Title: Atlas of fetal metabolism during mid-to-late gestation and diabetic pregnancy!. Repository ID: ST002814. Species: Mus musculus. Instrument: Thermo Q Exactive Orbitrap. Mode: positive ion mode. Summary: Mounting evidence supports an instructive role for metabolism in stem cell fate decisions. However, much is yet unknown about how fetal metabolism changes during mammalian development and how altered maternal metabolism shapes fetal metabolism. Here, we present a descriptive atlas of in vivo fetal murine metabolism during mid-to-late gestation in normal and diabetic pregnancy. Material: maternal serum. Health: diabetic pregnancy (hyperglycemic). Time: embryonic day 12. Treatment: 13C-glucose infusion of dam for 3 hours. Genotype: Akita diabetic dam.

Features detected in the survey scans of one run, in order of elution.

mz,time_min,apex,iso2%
968.3548,6.08,1.2e5,-
971.7011,6.08,8.1e4,-
290.1585,6.08,7.3e4,-
297.1432,6.08,6.7e4,-
120.1017,6.08,6.0e4,-
171.0160,6.08,4.9e4,-
220.0362,6.08,3.9e4,-
972.5884,6.08,3.9e4,-
177.0240,6.08,3.7e4,-
238.0290,6.08,3.4e4,-
294.1797,6.08,3.0e4,-
212.1159,6.08,2.3e4,-
122.0444,6.14,4.0e5,-
143.0810,6.14,3.4e5,-
161.0915,6.14,2.5e5,11
279.0996,6.14,1.8e5,-
971.1423,6.14,1.5e5,-
226.0441,6.14,1.3e5,-
133.0763,6.14,1.1e5,-
970.0311,6.14,1.1e5,-
876.4336,6.14,1.0e5,-
968.9168,6.14,9.3e4,-
254.1223,6.14,8.7e4,-
182.1064,6.14,8.2e4,-
236.1230,6.14,6.6e4,-
873.9288,6.14,6.4e4,-
875.6309,6.14,5.7e4,-
874.0302,6.14,5.7e4,-
122.0608,6.14,5.5e4,-
874.6312,6.14,4.3e4,-
554.7791,6.14,3.7e4,-
115.0632,6.14,3.4e4,-
445.1627,6.14,3.1e4,-
348.1749,6.14,2.7e4,-
970.9199,6.19,2.1e5,-
200.0578,6.19,1.4e5,-
875.3310,6.19,1.2e5,-
874.3270,6.19,1.2e5,-
250.1438,6.19,1.1e5,-
968.4727,6.19,1.0e5,-
